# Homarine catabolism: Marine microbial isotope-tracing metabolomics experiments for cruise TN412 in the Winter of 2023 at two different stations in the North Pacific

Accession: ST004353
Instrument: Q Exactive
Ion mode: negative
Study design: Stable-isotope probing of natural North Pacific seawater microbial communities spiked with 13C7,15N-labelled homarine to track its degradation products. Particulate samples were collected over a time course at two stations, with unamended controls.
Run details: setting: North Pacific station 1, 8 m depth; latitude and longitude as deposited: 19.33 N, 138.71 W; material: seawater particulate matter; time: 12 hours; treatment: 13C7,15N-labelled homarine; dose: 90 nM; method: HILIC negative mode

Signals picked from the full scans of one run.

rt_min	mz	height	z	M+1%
10.55	314.906	3.7e4	-	-
10.55	166.835	2.8e4	-	-
10.56	96.921	2.0e5	-	-
10.56	128.891	2.0e5	-	-
10.56	101.060	1.1e5	-	-
10.56	132.885	1.0e5	-	-
10.56	304.016	4.8e4	-	-
10.58	110.898	1.2e5	-	-
10.60	138.032	4.0e4	-	-
10.61	132.867	9.8e4	-	-
10.61	179.056	4.2e4	-	-
10.61	61.017	3.8e4	-	-
10.61	199.170	2.4e4	-	-
10.63	348.888	8.4e4	-	-
10.63	134.864	6.5e4	-	-
10.63	256.236	3.3e4	-	-
10.63	143.045	3.0e4	-	-
10.63	408.900	2.6e4	-	-
10.63	328.925	2.6e4	-	-
10.64	61.005	6.4e4	-	-
10.66	149.045	1.5e5	-	-
10.66	148.863	1.0e5	-	-
10.66	232.925	4.6e4	-	-
10.66	129.892	3.5e4	-	-
10.66	82.960	2.6e4	-	-
10.66	215.010	2.2e4	-	-
10.66	137.891	2.0e4	-	-
10.66	209.934	1.9e4	-	-
10.67	105.018	9.1e4	-	-
10.67	198.954	3.8e4	-	-
10.67	247.061	3.3e4	-	-
10.67	81.045	2.9e4	-	-
10.67	78.958	2.7e4	-	-
10.69	61.001	1.9e5	-	-
10.69	93.019	2.9e4	-	-
10.69	162.838	2.8e4	-	-
10.69	203.092	1.9e4	-	-
10.69	90.009	1.7e4	-	-
10.71	83.024	1.2e5	-	-
10.71	107.035	8.4e4	-	-
10.71	109.040	6.3e4	-	-
10.71	65.013	6.0e4	-	-
10.71	92.024	5.0e4	-	-
10.71	91.029	3.2e4	-	-
10.71	159.066	3.1e4	-	-
10.71	86.024	2.4e4	-	-
10.72	346.891	1.9e5	-	-
10.72	155.011	8.9e4	-	-
10.72	111.019	2.7e4	-	-
10.72	127.039	1.4e4	-	-
10.74	212.018	2.6e4	-	-
10.74	100.003	2.3e4	-	-
10.77	151.039	2.3e4	-	-
10.78	187.061	2.6e4	-	-
10.78	134.883	2.2e4	-	-
10.80	188.092	2.4e4	-	-
10.80	377.086	2.3e4	-	-
10.80	258.921	2.0e4	-	-
10.80	168.049	1.9e4	-	-
10.80	253.093	1.7e4	-	-
10.82	181.071	9.1e4	-	-
10.82	61.998	5.0e4	-	-
10.82	172.957	1.8e4	-	-
10.83	289.070	1.2e5	-	-
10.83	213.074	8.1e4	-	-
10.83	347.891	3.6e4	-	-
10.83	212.133	2.1e4	-	-
10.83	270.911	1.9e4	-	-
10.86	106.040	8.7e4	-	-
10.86	291.067	4.4e4	-	-
10.86	252.942	2.2e4	-	-
10.88	114.935	2.8e4	-	-
10.88	128.998	1.4e4	-	-
10.91	108.936	2.1e4	-	-
10.91	130.956	1.6e4	-	-
10.91	212.875	1.1e4	-	-
10.92	214.081	5.7e4	-	-
10.92	164.038	3.8e4	-	-
10.92	328.169	1.7e4	-	-
10.92	159.040	1.4e4	-	-
10.94	61.001	1.2e5	-	-
10.94	207.030	1.3e4	-	-
10.94	148.112	1.3e4	-	-
10.96	61.004	2.8e4	-	-
10.96	284.268	1.7e4	-	-
10.97	93.033	6.5e4	-	-
10.97	268.914	4.3e4	-	-
10.97	99.925	1.3e4	-	-
10.97	134.883	1.2e4	-	-
10.97	96.008	9.7e3	-	-
10.99	203.092	2.6e4	-	-
11.00	288.877	9.9e4	-	-
11.00	148.025	1.2e4	-	-
11.02	90.009	1.5e4	-	-
11.05	129.018	7.2e4	-	-
11.05	214.081	3.6e4	-	-
11.05	93.013	2.8e4	-	-
11.05	61.017	2.1e4	-	-
11.05	113.020	2.1e4	-	-
11.05	93.020	1.5e4	-	-
11.05	147.029	1.4e4	-	-
11.05	110.916	1.2e4	-	-
11.07	61.004	2.6e4	-	-
11.07	327.120	2.3e4	-	-
11.08	94.994	2.2e4	-	-
11.10	112.985	1.9e5	-	-
11.10	157.010	1.5e5	-	-
11.12	199.004	1.0e5	-	-
11.12	201.000	4.9e4	-	-
11.12	155.014	3.8e4	-	-
11.12	270.911	1.8e4	-	-
11.12	132.899	1.3e4	-	-
11.13	111.024	2.2e4	-	-
11.15	191.056	2.3e5	1	10
11.15	130.924	3.5e4	-	-
11.15	277.093	2.0e4	-	-
11.15	173.045	1.5e4	-	-
11.15	118.991	9.7e3	-	-
11.16	112.985	2.3e5	-	-
11.16	89.023	2.2e5	-	-
11.16	87.008	1.5e5	-	-
11.16	167.020	1.2e5	-	-
11.16	154.017	1.2e5	-	-
11.16	149.045	5.8e4	-	-
11.16	287.880	2.0e4	-	-
11.18	135.029	2.0e5	-	-
11.18	245.043	2.0e5	1	8
11.18	127.039	9.4e3	-	-
11.19	106.040	1.4e5	-	-
11.19	68.995	6.4e4	-	-
11.19	290.874	2.2e4	-	-
11.19	61.004	1.6e4	-	-
11.21	186.003	1.8e4	-	-
11.21	171.138	1.3e4	-	-
11.23	173.081	6.3e4	-	-
11.23	178.072	3.2e4	-	-
11.23	198.023	2.2e4	-	-
11.23	116.034	1.8e4	-	-
11.23	250.903	1.2e4	-	-
11.24	115.003	2.0e5	1	5
11.24	242.104	1.6e4	-	-
11.24	165.078	1.5e4	-	-
11.24	137.023	1.0e4	-	-
11.26	71.013	6.8e4	-	-
11.26	167.078	5.4e4	-	-
11.26	236.114	3.0e4	-	-
11.26	286.107	2.9e4	-	-
11.26	166.075	1.9e4	-	-
11.26	175.061	1.3e4	-	-
11.26	176.952	1.2e4	-	-
11.27	286.880	1.3e5	-	-
11.27	96.008	1.7e4	-	-
11.27	172.925	1.6e4	-	-
11.27	142.916	1.5e4	-	-
11.27	160.061	1.5e4	-	-
11.27	347.891	1.0e4	-	-
11.29	203.056	4.5e4	-	-
11.29	553.326	1.5e4	-	-
11.31	89.023	1.5e5	-	-
11.31	62.984	5.1e4	-	-
11.31	595.498	2.4e4	-	-
11.31	784.339	1.7e4	-	-
11.31	385.482	1.4e4	-	-
11.31	149.067	1.3e4	-	-
11.31	445.322	1.3e4	-	-
11.31	178.949	1.2e4	-	-
11.31	600.490	8.8e3	-	-
11.32	172.007	3.5e4	-	-
11.32	381.488	2.3e4	-	-
11.32	438.485	1.9e4	-	-
11.32	263.077	1.0e4	-	-
11.34	179.056	1.2e5	-	-
11.34	329.483	9.7e4	-	-
11.34	460.993	5.5e4	-	-
11.34	327.486	5.2e4	-	-
11.34	72.992	4.8e4	-	-
11.34	110.916	2.6e4	-	-
11.34	102.019	2.3e4	-	-
11.34	621.001	2.0e4	-	-
11.34	352.989	2.0e4	-	-
11.34	244.985	1.9e4	-	-
11.34	841.001	1.6e4	-	-
11.34	643.662	1.4e4	-	-
11.35	409.987	6.5e4	-	-
11.35	148.891	3.6e4	-	-
11.35	250.049	3.3e4	-	-
11.35	642.997	1.9e4	-	-
11.35	332.479	1.9e4	-	-
11.35	802.006	1.8e4	-	-
11.35	781.009	1.7e4	-	-
11.35	675.004	1.6e4	-	-
11.35	62.113	8.4e3	-	-
11.37	356.983	8.4e4	-	-
11.37	355.985	8.1e4	-	-
11.37	106.922	7.2e4	-	-
11.37	208.902	5.5e4	-	-
11.37	622.997	4.7e4	-	-
11.37	836.675	4.7e4	1	34
11.37	693.337	4.3e4	-	-
11.37	226.869	4.1e4	-	-
11.37	696.666	3.7e4	-	-
11.37	597.495	3.5e4	-	-
11.37	358.980	3.1e4	-	-
11.37	543.493	3.1e4	-	-
11.37	599.492	2.9e4	-	-
11.37	570.994	2.8e4	-	-
11.37	516.659	2.8e4	3	104
11.37	642.330	2.7e4	-	-
11.37	498.325	2.6e4	-	-
11.37	497.660	2.1e4	-	-
11.37	834.013	1.9e4	-	-
11.37	661.996	1.8e4	-	-
11.37	190.891	1.2e4	-	-
11.37	639.668	1.1e4	-	-
11.37	458.996	1.1e4	-	-
11.39	144.969	1.7e5	-	-
11.39	303.980	1.2e5	-	-
11.39	125.945	1.2e5	-	-
11.39	301.983	1.1e5	-	-
11.39	123.948	1.1e5	-	-
11.39	330.482	1.0e5	-	-
11.39	328.485	9.4e4	-	-
11.39	108.919	8.7e4	-	-
11.39	246.982	8.0e4	-	-
11.39	462.990	7.7e4	-	-
11.39	250.976	7.7e4	-	-
11.39	838.006	7.4e4	1	43
11.39	695.334	6.9e4	-	-
11.39	299.986	6.0e4	-	-
11.39	461.992	6.0e4	-	-
11.39	199.970	5.8e4	-	-
11.39	695.999	5.6e4	-	-
11.39	228.866	4.9e4	-	-
11.39	357.982	4.9e4	-	-
11.39	837.341	4.9e4	-	-
11.39	407.990	4.9e4	-	-
11.39	127.942	4.9e4	-	-
11.39	331.480	4.6e4	-	-
11.39	498.991	4.5e4	-	-
11.39	384.484	4.2e4	-	-
11.39	305.977	4.1e4	-	-
11.39	491.488	4.1e4	-	-
11.39	436.488	4.0e4	-	-
11.39	489.492	3.9e4	-	-
11.39	410.985	3.9e4	-	-
11.39	382.486	3.7e4	-	-
11.39	623.997	3.6e4	-	-
11.39	490.490	3.4e4	-	-
11.39	210.899	3.4e4	-	-
11.39	488.493	3.3e4	-	-
11.39	697.331	3.3e4	-	-
11.39	435.490	3.1e4	-	-
11.39	785.003	3.0e4	1	63
11.39	500.324	2.9e4	-	-
11.39	568.997	2.8e4	-	-
11.39	252.974	2.7e4	-	-
11.39	437.487	2.7e4	-	-
11.39	625.993	2.6e4	-	-
11.39	513.996	2.6e4	-	-
11.39	783.007	2.5e4	-	-
11.39	598.494	2.4e4	-	-
11.39	692.005	2.3e4	-	-
11.39	84.990	2.2e4	-	-
11.39	519.988	2.1e4	-	-
11.39	146.966	2.0e4	-	-
11.39	835.011	1.8e4	3	183
11.39	800.674	1.5e4	-	-
11.39	443.991	1.4e4	-	-
11.39	623.331	1.2e4	-	-
11.39	307.975	1.1e4	-	-
11.40	354.986	8.4e4	-	-
11.40	91.966	6.1e4	-	-
11.40	694.002	5.6e4	-	-
11.40	411.984	5.6e4	-	-
11.40	694.668	5.4e4	-	-
11.40	464.987	5.4e4	1	36
11.40	463.988	4.7e4	-	-
11.40	836.009	4.7e4	1	66
11.40	515.993	4.5e4	-	-
11.40	517.990	4.4e4	-	-
11.40	621.999	4.4e4	-	-
11.40	408.988	4.0e4	-	-
11.40	834.678	3.1e4	-	-
11.40	677.001	2.9e4	-	-
11.40	697.995	2.8e4	-	-
11.40	784.006	2.8e4	-	-
11.40	434.491	2.7e4	-	-
11.40	499.657	2.7e4	-	-
11.40	659.333	2.7e4	-	-
11.40	302.981	2.6e4	-	-
11.40	144.991	2.6e4	-	-
11.40	196.801	2.5e4	-	-
11.40	730.002	2.4e4	-	-
11.40	732.000	2.3e4	-	-
11.40	487.495	2.1e4	-	-
11.40	692.670	2.1e4	-	-
11.40	678.998	2.1e4	-	-
11.40	542.495	2.0e4	-	-
11.40	552.661	1.9e4	-	-
11.40	541.496	1.8e4	-	-
11.40	275.482	1.3e4	-	-
11.42	353.988	3.8e4	-	-
11.42	596.496	3.6e4	-	-
11.42	383.485	3.6e4	-	-
11.42	624.995	2.9e4	-	-
11.42	658.001	2.7e4	-	-
11.42	194.988	1.6e4	-	-
11.43	63.991	8.1e4	-	-
11.43	194.804	4.2e4	-	-
11.45	103.003	3.7e4	-	-
11.45	61.978	2.4e4	-	-
11.45	287.880	1.7e4	-	-
11.47	117.018	1.8e5	-	-
11.47	268.914	2.1e4	-	-
11.48	198.954	3.2e4	-	-
11.48	100.970	2.0e4	-	-
11.48	119.034	1.9e4	-	-
11.48	105.018	1.9e4	-	-
11.50	118.050	2.1e5	-	-
11.50	61.001	1.8e5	-	-
11.50	346.891	1.5e5	-	-
11.50	132.867	1.1e5	-	-
11.50	134.864	6.7e4	-	-
11.50	348.888	5.3e4	-	-
11.50	163.043	4.6e4	-	-
11.50	159.066	2.5e4	-	-
11.51	243.099	2.2e5	-	-
11.51	148.863	2.2e5	-	-
11.51	108.901	1.6e5	-	-
11.51	128.998	1.3e5	-	-
11.51	406.903	1.3e5	-	-
11.51	110.898	9.6e4	-	-
11.51	179.093	8.8e4	-	-
11.51	174.077	8.2e4	-	-
11.51	150.886	8.0e4	-	-
11.51	134.883	7.6e4	-	-
11.51	74.024	6.2e4	-	-
11.51	164.839	5.3e4	-	-
11.51	195.810	5.2e4	-	-
11.51	130.956	4.5e4	-	-
11.51	61.026	4.3e4	-	-
11.51	377.086	3.3e4	-	-
11.51	188.092	2.7e4	-	-
11.51	166.835	2.5e4	-	-
11.53	155.910	2.3e5	-	-
11.53	129.018	2.2e5	-	-
11.53	157.908	1.9e5	-	-
11.53	126.903	1.7e5	-	-
11.53	128.900	1.2e5	-	-
11.53	162.842	7.9e4	-	-
11.53	182.930	6.7e4	-	-
11.53	197.808	5.2e4	-	-
11.53	110.925	4.8e4	-	-
11.53	112.922	3.7e4	-	-
11.53	227.022	3.2e4	-	-
11.53	162.838	3.0e4	-	-
11.53	328.169	2.9e4	-	-
11.53	130.050	2.8e4	-	-
11.55	115.039	1.0e5	-	-
11.55	119.946	9.9e4	-	-
11.55	85.028	8.1e4	-	-
11.55	108.936	6.7e4	-	-
11.55	76.958	5.1e4	-	-
11.55	61.004	3.8e4	-	-
11.55	121.943	3.6e4	-	-
11.55	145.050	3.2e4	-	-
11.55	110.933	2.9e4	-	-
11.55	228.070	2.8e4	-	-
11.55	239.140	2.6e4	-	-
11.55	235.083	2.5e4	-	-
11.56	74.961	7.4e4	-	-
11.56	224.013	3.3e4	-	-
11.56	92.959	2.2e4	-	-
11.58	121.028	1.4e5	-	-
11.58	143.107	9.4e4	-	-
11.58	180.926	5.4e4	-	-
11.58	284.268	4.9e4	-	-
11.58	174.909	3.9e4	-	-
11.58	140.933	3.2e4	-	-
11.58	61.007	3.0e4	-	-
11.58	118.951	2.4e4	-	-
11.58	114.935	2.1e4	-	-
11.58	93.017	1.9e4	-	-
11.59	61.005	6.5e4	-	-
11.59	113.023	6.2e4	-	-
11.59	346.872	5.3e4	-	-
11.59	88.987	2.3e4	-	-
11.61	210.059	3.9e4	-	-
11.61	137.940	3.9e4	-	-
11.61	125.899	3.5e4	-	-
11.62	106.040	1.8e5	-	-
11.62	348.870	5.3e4	-	-
11.62	65.013	4.6e4	-	-
11.62	318.096	4.4e4	-	-
11.62	235.121	3.3e4	-	-
11.62	148.112	3.1e4	-	-
11.62	146.965	2.7e4	-	-
11.64	131.034	3.6e4	-	-
11.66	171.006	5.7e4	-	-
11.66	212.929	3.7e4	-	-
